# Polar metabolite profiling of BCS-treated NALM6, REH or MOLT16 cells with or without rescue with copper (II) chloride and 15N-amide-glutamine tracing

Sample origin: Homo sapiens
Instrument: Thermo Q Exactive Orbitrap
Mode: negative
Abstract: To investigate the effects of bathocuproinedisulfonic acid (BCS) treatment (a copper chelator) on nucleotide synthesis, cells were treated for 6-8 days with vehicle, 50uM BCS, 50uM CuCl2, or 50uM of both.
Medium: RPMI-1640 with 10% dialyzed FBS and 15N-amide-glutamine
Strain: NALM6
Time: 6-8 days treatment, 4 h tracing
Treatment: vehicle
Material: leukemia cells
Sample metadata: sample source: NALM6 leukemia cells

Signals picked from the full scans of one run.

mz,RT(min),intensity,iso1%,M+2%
460.905,3.43,2.8e6,18,7
459.913,3.45,2.8e6,-,-
365.975,3.46,9.9e6,13,11
381.970,3.46,4.0e6,17,2
138.987,3.51,3.8e6,-,-
129.021,3.56,2.4e7,6,1
124.996,3.56,3.9e6,-,-
101.025,3.56,3.1e6,-,-
111.010,3.56,3.1e6,-,-
338.958,3.61,8.6e6,-,-
426.938,3.70,1.6e8,18,12
228.952,3.70,1.3e7,-,-
186.958,3.70,5.9e6,-,-
124.996,3.70,5.9e6,-,-
155.968,3.75,2.6e6,-,-
184.962,3.78,6.8e7,-,-
126.970,3.78,1.5e7,5,-
289.954,3.78,3.1e6,-,-
154.965,3.80,3.4e7,-,-
292.965,3.80,1.0e7,11,-
123.010,3.80,3.1e6,-,-
822.911,3.82,8.0e6,-,-
142.964,3.82,5.0e6,-,-
382.948,3.82,3.7e6,-,-
87.885,3.82,2.9e6,-,-
153.994,3.85,7.9e6,-,-
185.966,3.85,4.5e6,-,-
139.991,3.87,9.4e6,-,-
156.960,3.87,3.4e6,-,-
140.983,3.90,8.5e6,-,-
124.996,3.95,8.1e6,-,-
124.000,3.95,4.0e6,-,-
153.994,3.99,7.9e6,-,-
167.006,3.99,3.8e6,-,-
122.993,4.02,4.6e7,-,-
140.983,4.09,1.5e7,-,-
258.090,4.09,6.7e6,15,-
395.169,4.09,2.5e6,-,-
138.993,4.14,2.6e6,-,-
257.872,4.16,7.3e6,-,-
